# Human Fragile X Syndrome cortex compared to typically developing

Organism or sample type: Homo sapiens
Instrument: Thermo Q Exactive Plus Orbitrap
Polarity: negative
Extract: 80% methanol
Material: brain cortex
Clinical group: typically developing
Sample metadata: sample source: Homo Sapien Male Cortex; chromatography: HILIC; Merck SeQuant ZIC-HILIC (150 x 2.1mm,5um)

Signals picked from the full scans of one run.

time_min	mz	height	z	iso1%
7.90	80.915	1.6e5	-	-
7.90	134.894	1.2e5	-	-
7.90	565.202	7.6e4	1	22
7.90	174.040	3.8e4	-	-
7.90	98.060	3.1e4	-	-
7.90	249.025	2.9e4	-	-
7.90	313.041	1.4e5	-	-
7.90	412.072	3.5e4	-	-
7.92	146.045	2.5e5	-	-
7.92	71.012	2.1e5	-	-
7.92	428.146	1.6e5	-	-
7.92	94.924	1.1e5	-	-
7.92	170.045	1.0e5	-	-
7.92	766.110	8.6e4	-	-
7.92	185.012	8.3e4	-	-
7.92	290.991	8.2e4	-	-
7.92	288.993	7.4e4	-	-
7.92	300.130	6.6e4	-	-
7.92	264.055	4.1e4	-	-
7.92	245.030	3.8e4	-	-
7.92	201.113	3.1e4	-	-
7.92	307.120	3.1e4	-	-
7.92	179.841	3.0e4	-	-
7.92	261.055	6.9e4	-	-
7.94	96.968	2.0e5	-	-
7.94	149.045	2.0e5	-	-
7.94	164.835	1.8e5	-	-
7.94	92.927	1.7e5	-	-
7.94	210.931	9.4e4	-	-
7.94	228.064	8.0e4	-	-
7.94	212.020	7.4e4	-	-
7.94	217.119	6.5e4	-	-
7.94	220.082	4.3e4	-	-
7.94	270.946	3.4e4	-	-
7.95	308.116	1.2e5	1	12
7.95	328.125	5.1e4	-	-
7.95	312.044	4.2e4	-	-
7.95	319.004	3.6e4	-	-
7.95	404.014	3.6e4	-	-
7.97	74.023	3.2e5	-	-
7.97	111.008	3.1e5	-	-
7.97	457.137	2.9e5	1	17
7.97	85.028	2.1e5	-	-
7.97	259.105	1.6e5	-	-
7.97	426.131	1.4e5	-	-
7.97	131.034	1.4e5	-	-
7.97	319.099	1.3e5	-	-
7.97	391.018	9.3e4	1	19
7.97	83.013	8.8e4	-	-
7.97	243.027	8.2e4	-	-
7.97	246.056	7.6e4	-	-
7.97	232.083	6.3e4	-	-
7.97	253.131	5.5e4	-	-
7.97	196.064	5.1e4	-	-
7.97	394.147	4.7e4	-	-
7.97	321.002	4.5e4	-	-
7.97	72.008	4.1e4	-	-
7.97	272.944	3.8e4	-	-
7.97	318.110	3.8e4	-	-
7.97	359.194	3.7e4	-	-
7.97	350.031	3.6e4	-	-
7.97	158.030	2.9e4	-	-
7.97	456.141	7.9e4	-	-
7.97	364.136	6.5e4	-	-
7.97	366.121	3.7e4	-	-
7.97	221.066	3.4e4	-	-
7.99	78.918	1.4e5	-	-
7.99	411.165	6.9e4	-	-
7.99	188.067	6.5e4	-	-
7.99	193.815	5.4e4	-	-
7.99	349.072	4.2e4	-	-
7.99	187.108	3.9e4	-	-
7.99	289.116	3.8e4	-	-
7.99	261.120	3.8e4	-	-
7.99	89.050	3.3e4	-	-
7.99	199.133	3.3e4	-	-
8.00	336.111	7.9e4	1	14
8.00	270.110	3.2e4	-	-
8.02	87.007	2.7e5	-	-
8.02	134.864	2.2e5	-	-
8.02	93.044	2.2e5	-	-
8.02	110.071	1.3e5	-	-
8.02	112.987	1.2e5	-	-
8.02	136.862	1.1e5	-	-
8.02	311.038	1.0e5	-	-
8.02	137.035	9.8e4	-	-
8.02	155.058	9.0e4	-	-
8.02	181.026	7.6e4	-	-
8.02	487.148	6.6e4	-	-
8.02	136.051	6.4e4	-	-
8.02	211.001	5.7e4	-	-
8.02	370.125	5.5e4	-	-
8.02	136.891	4.6e4	-	-
8.02	680.245	4.5e4	1	27
8.02	375.154	3.8e4	-	-
8.02	260.108	3.1e4	-	-
8.02	423.142	2.9e4	-	-
8.02	396.120	1.1e5	-	-
8.02	347.075	1.0e5	1	13
8.02	424.033	4.8e4	-	-
8.02	245.958	3.7e4	-	-
8.02	223.985	3.1e4	-	-
8.04	227.999	2.7e5	-	-
8.04	540.054	2.2e5	-	-
8.04	152.995	1.8e5	-	-
8.04	228.009	1.3e5	-	-
8.04	554.212	9.4e4	1	20
8.04	190.035	8.2e4	-	-
8.04	204.033	6.5e4	-	-
8.04	213.016	5.8e4	-	-
8.04	318.131	5.1e4	-	-
8.04	428.109	5.1e4	-	-
8.04	549.176	4.9e4	-	-
8.04	103.998	4.4e4	-	-
8.04	198.954	4.4e4	-	-
8.04	383.052	4.0e4	-	-
8.04	173.117	4.0e4	-	-
8.04	227.992	3.9e4	-	-
8.04	317.112	3.7e4	-	-
8.04	131.070	3.3e4	-	-
8.04	241.072	3.1e4	-	-
8.04	320.101	2.9e4	-	-
8.04	302.101	9.9e4	-	-
8.04	365.052	5.1e4	-	-
8.06	166.038	2.3e5	-	-
8.06	226.048	2.0e5	-	-
8.06	603.159	6.9e4	-	-
8.06	158.081	4.6e4	-	-
8.06	292.085	4.1e4	-	-
8.06	295.073	4.1e4	-	-
8.06	258.065	3.1e4	-	-
8.06	227.115	2.9e4	-	-
8.07	347.060	2.1e5	1	18
8.07	282.066	4.0e4	-	-
8.09	168.035	9.7e4	-	-
8.09	125.000	6.1e4	-	-
8.09	306.100	6.1e4	-	-
8.09	421.029	5.3e4	1	18
8.09	556.209	4.3e4	-	-
8.09	231.016	4.2e4	-	-
8.09	145.998	4.1e4	-	-
8.09	188.008	3.6e4	-	-
8.09	412.115	3.6e4	-	-
8.09	83.024	2.8e4	-	-
8.11	210.982	2.0e5	-	-
8.11	413.111	1.4e5	1	16
8.11	662.103	1.3e5	1	28
8.11	124.987	8.8e4	-	-
8.11	297.108	8.7e4	-	-
8.11	203.075	8.5e4	-	-
8.11	690.317	4.9e4	1	22
8.11	130.066	4.0e4	-	-
8.11	559.248	5.2e4	-	-
8.13	188.020	2.0e5	-	-
8.13	190.017	7.8e4	-	-
8.13	130.056	6.5e4	-	-
8.13	219.081	4.3e4	-	-
8.13	263.071	3.9e4	-	-
8.13	113.047	3.2e4	-	-
8.13	230.019	3.1e4	-	-
8.13	345.142	3.0e4	-	-
8.14	247.059	1.3e5	-	-
8.14	339.074	4.8e4	-	-
8.16	352.093	1.8e5	-	-
8.16	269.014	1.2e5	-	-
8.16	131.058	9.5e4	-	-
8.16	346.992	5.9e4	1	13
8.16	186.019	4.7e4	-	-
8.16	268.018	4.0e4	-	-
8.16	284.089	3.8e4	-	-
8.16	93.016	3.8e4	-	-
8.16	168.017	3.7e4	-	-
8.16	341.052	3.3e4	1	32
8.16	189.131	3.2e4	-	-
8.16	103.058	3.2e4	-	-
8.18	152.043	2.4e5	-	-
8.18	88.036	2.1e5	-	-
8.18	89.036	1.2e5	-	-
8.18	170.041	9.8e4	-	-
8.18	97.027	8.9e4	-	-
8.18	88.047	7.8e4	-	-
8.18	88.030	7.4e4	-	-
8.18	88.012	7.2e4	-	-
8.18	392.201	6.0e4	-	-
8.18	343.051	4.8e4	-	-
8.18	142.050	4.5e4	-	-
8.18	262.104	4.3e4	-	-
8.18	166.065	4.3e4	-	-
8.18	649.305	3.7e4	-	-
8.18	241.079	3.3e4	-	-
8.18	213.143	3.1e4	-	-
8.19	414.171	1.3e5	1	28
8.21	147.029	2.4e5	-	-
8.21	261.132	1.6e5	-	-
8.21	360.011	4.4e4	-	-
8.21	442.168	4.2e4	1	17
8.21	218.056	3.6e4	-	-
8.21	523.271	3.6e4	-	-
8.21	120.011	3.2e4	-	-
8.21	186.114	3.1e4	-	-
